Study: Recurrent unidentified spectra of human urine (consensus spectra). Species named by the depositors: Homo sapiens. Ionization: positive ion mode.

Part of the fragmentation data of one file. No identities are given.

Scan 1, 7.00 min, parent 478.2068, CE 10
productMz: [478.2066]
abundance: [999]

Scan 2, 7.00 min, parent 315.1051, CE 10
productMz: [139.0380,139.0720,139.0854,140.0697,199.0208,215.1021,228.0886,232.9277,250.9007,250.9385,252.0210,268.9115,270.0317,273.1006,274.9500,274.9903,275.0363,275.0799,287.0011,291.1114,292.1151,292.9608,292.9998,293.0478,293.0906,315.1049]
abundance: [13,54,12,18,6,5,5,10,5,6,15,5,17,16,15,6,16,16,9,40,8,8,18,8,6,999]

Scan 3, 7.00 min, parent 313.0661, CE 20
productMz: [62.0598,132.0440,137.0594,179.1175,253.0381,271.0487,295.1654,313.0660]
abundance: [18,7,11,6,7,7,12,999]

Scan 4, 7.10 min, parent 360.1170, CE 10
productMz: [51.9179,54.9360,147.8774,172.2006,183.1437,184.1036,233.7654,245.0892,269.1147,298.0201,298.1794,316.0296,319.0601,336.9543,337.0701,355.0813,360.1161]
abundance: [7,5,9,9,9,11,5,10,9,14,9,11,32,9,81,8,999]

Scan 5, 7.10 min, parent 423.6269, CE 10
productMz: [58.0651,64.8936,81.8968,92.8926,156.0076,164.0700,225.9761,247.1079,248.1109,265.1176,280.7025,287.0869,288.0716,289.0761,293.7268,299.3608,308.0054,308.0445,329.0834,336.0381,378.0491,380.0443,380.2043,396.0592,405.1290,405.2234,406.1125,414.0696]
abundance: [151,99,68,93,101,102,57,999,175,182,101,202,987,105,91,109,108,91,53,254,382,101,93,551,160,172,249,370]

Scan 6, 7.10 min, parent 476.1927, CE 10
productMz: [476.1142,476.1925]
abundance: [23,999]

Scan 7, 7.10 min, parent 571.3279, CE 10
productMz: [247.1421,248.1456]
abundance: [999,60]

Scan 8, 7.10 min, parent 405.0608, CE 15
productMz: [90.0713,110.0397,175.8241,176.9512,215.7940,222.0078,229.0956,229.1066,240.0181,258.0287,279.2879,288.6807,294.9015,298.0694,317.0814,325.1390,335.0914,337.0956,340.7992,348.0384,359.1645,361.0719,363.9224,405.0605]
abundance: [14,15,16,15,13,34,18,43,108,77,14,16,14,15,52,23,178,16,14,30,15,133,20,999]

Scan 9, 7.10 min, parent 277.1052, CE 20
productMz: [123.0667,145.0174,163.0281,189.0439,207.0543,231.0539,231.1131,233.0701,235.1702,251.0809,259.1450,261.0990,262.1066,277.1052]
abundance: [12,10,26,55,55,6,18,166,13,35,41,8,72,999]

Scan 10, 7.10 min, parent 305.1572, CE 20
productMz: [60.0809,84.0445,85.0287,143.0705,144.0737,200.1006,228.0951,246.1057,259.2427,287.0888,287.1137,288.0709,305.1577]
abundance: [8,6,11,6,5,8,16,19,12,6,18,7,999]

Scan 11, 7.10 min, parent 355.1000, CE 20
productMz: [73.0469,89.0794,91.0576,98.9645,117.0851,144.0820,153.9995,159.0791,178.2247,179.0343,179.0686,192.8840,197.0125,207.0520,212.8338,215.0231,217.0590,223.1614,233.0334,234.0800,236.0958,238.9658,241.0316,285.0108,308.9003,355.1004]
abundance: [76,30,88,58,114,50,74,55,91,599,50,56,194,59,58,999,58,53,146,852,165,53,306,132,266,216]

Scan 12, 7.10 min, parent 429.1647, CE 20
productMz: [91.0575,112.8673,150.0403,152.0953,166.2090,175.0867,208.9533,222.2497,252.9798,253.1060,270.9894,271.0105,279.1345,297.1451,330.7642,340.1511,341.0154,359.0298,387.9100,387.9512,388.9095,389.8918,405.9220,406.9207]
abundance: [42,36,39,20,29,60,60,31,45,34,52,39,182,999,38,444,34,131,45,38,63,32,159,155]

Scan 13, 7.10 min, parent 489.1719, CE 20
productMz: [61.0398,113.9609,137.1733,195.0653,208.0425,221.1279,222.1319,235.0967,295.0745,313.0853,313.1401,337.0049,337.3010,371.2602,418.9971,442.1264,471.5540]
abundance: [999,42,38,63,48,47,42,754,65,98,97,29,40,42,49,26,47]

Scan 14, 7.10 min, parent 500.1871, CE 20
productMz: [65.9208,130.8493,198.0735,203.1030,223.1079,224.0923,224.2365,238.8599,250.1807,251.1023,269.1137,287.1244,305.1351,319.7971,330.0682,433.0707,452.4966,473.0753,500.1876]
abundance: [25,48,51,57,136,153,27,54,76,50,211,766,999,37,50,52,43,50,77]

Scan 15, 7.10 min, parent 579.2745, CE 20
productMz: [66.9502,70.0652,72.9284,74.0712,93.8846,114.0662,148.9009,152.1595,196.2189,213.1236,252.0978,270.1080,272.7067,310.1762,318.6654,321.1561,342.2343,349.1509,355.0694,364.4413,367.1619,407.2293,421.1012,464.2136,579.2750]
abundance: [24,48,39,27,43,50,46,41,41,61,83,70,44,820,38,65,46,185,52,41,405,999,100,138,196]

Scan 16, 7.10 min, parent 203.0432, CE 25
productMz: [98.9758,104.0500,116.9864,132.0449,132.9701,133.0482,133.9755,134.9970,157.1018,172.9765,179.9960,190.9870,203.0434]
abundance: [366,25,339,999,28,91,24,111,23,38,63,77,27]

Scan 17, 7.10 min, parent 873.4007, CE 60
productMz: [58.0653,72.9183,76.0895,92.8812,111.1088,164.2073,167.1091,241.2626,268.7303,272.1616,352.0843,364.8007,371.7525,403.3795,418.3330,496.6509,554.7441,608.0922,645.1716,835.4114,860.1251,860.6484]
abundance: [999,24,24,28,29,30,28,29,23,59,29,30,31,25,27,28,26,30,25,33,31,28]

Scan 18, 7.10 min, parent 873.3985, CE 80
productMz: [58.0653,61.0353,63.9085,78.9297,118.9041,140.0076,178.2251,256.1655,294.7080,297.2330,310.2545,415.1139,419.4001,445.6795,475.0427,490.0437,754.7379,771.0350,799.4215]
abundance: [999,30,23,21,33,23,67,40,41,41,42,31,38,39,40,46,52,36,43]

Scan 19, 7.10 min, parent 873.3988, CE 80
productMz: [58.0652,81.1160,131.1186,153.8598,161.9688,178.2257,217.9304,501.8493,548.4434,618.3840,690.6357,720.7111]
abundance: [999,50,56,26,38,151,50,43,53,61,55,50]

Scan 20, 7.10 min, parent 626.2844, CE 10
productMz: [69.9191,88.9450,126.0224,161.0972,202.1352,268.3275,271.2609,294.7905,309.7755,372.8392,421.0693,503.7279,626.2836]
abundance: [9,13,13,12,19,13,19,19,17,10,17,17,999]

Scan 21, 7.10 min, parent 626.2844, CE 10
productMz: [61.9739,63.8859,122.9966,133.8984,135.8582,232.0584,246.0040,321.0264,335.1049,380.2477,403.8897,421.3666,441.7035,477.9261,494.8258,519.1403,553.2634,626.2836]
abundance: [9,12,16,17,17,16,16,16,10,17,19,20,21,16,17,11,19,999]

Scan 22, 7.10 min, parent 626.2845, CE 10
productMz: [54.0001,145.1008,178.2274,217.7793,225.0108,277.1299,305.6830,372.9969,379.0700,383.0650,424.0603,461.6795,571.9272,620.6363,626.2847]
abundance: [10,18,56,19,17,44,18,17,17,12,19,19,17,17,999]

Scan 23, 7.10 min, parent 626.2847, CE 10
productMz: [54.9241,55.8953,60.9246,65.9498,70.1031,90.0711,136.1704,143.9249,162.8254,277.1297,280.1976,437.6985,479.4359,518.9026,626.2844]
abundance: [14,14,13,8,17,15,9,16,16,36,14,17,15,17,999]

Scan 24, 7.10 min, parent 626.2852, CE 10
productMz: [64.0054,68.0874,74.9568,178.2277,202.2407,204.0100,217.7693,294.0198,309.1433,387.0332,394.4333,471.5223,488.5808,590.5984,620.8170,626.2846]
abundance: [17,28,16,93,16,27,31,26,31,31,30,31,26,29,27,999]

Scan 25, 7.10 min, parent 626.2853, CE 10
productMz: [57.0649,138.8877,234.9563,269.8631,380.9301,580.1031,596.0562,626.2849]
abundance: [12,12,20,21,19,21,21,999]

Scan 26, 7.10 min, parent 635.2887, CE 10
productMz: [93.0615,172.0798,305.2756,345.7695,462.3279,530.2845,611.6093,635.2878]
abundance: [54,46,48,65,62,66,54,999]

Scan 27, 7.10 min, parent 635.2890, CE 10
productMz: [50.9740,102.9699,124.0212,131.0833,250.1809,289.0688,303.0064,311.3596,366.0112,373.8481,406.2760,421.6918,442.9069,514.5979,635.2886]
abundance: [36,64,62,53,101,43,52,54,54,41,67,67,63,68,999]

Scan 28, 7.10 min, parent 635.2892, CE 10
productMz: [58.0730,64.0701,122.8440,184.0331,205.7716,274.0259,404.9388,472.7815,540.0709,635.2878]
abundance: [26,53,52,36,45,54,54,52,40,999]

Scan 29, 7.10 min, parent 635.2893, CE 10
productMz: [73.9633,75.9684,206.0421,281.8179,291.0825,308.7350,361.6846,436.3078,448.8995,476.2109,490.1334,555.8895,569.8716,635.2886]
abundance: [22,40,45,39,40,39,38,36,42,39,36,37,39,999]

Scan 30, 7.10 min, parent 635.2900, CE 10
productMz: [61.9028,109.1414,169.0980,310.8237,339.4092,407.9841,419.7339,434.8510,544.8690,553.8559,599.6243,632.5994,635.2875]
abundance: [37,20,32,35,36,35,35,37,34,20,33,36,999]
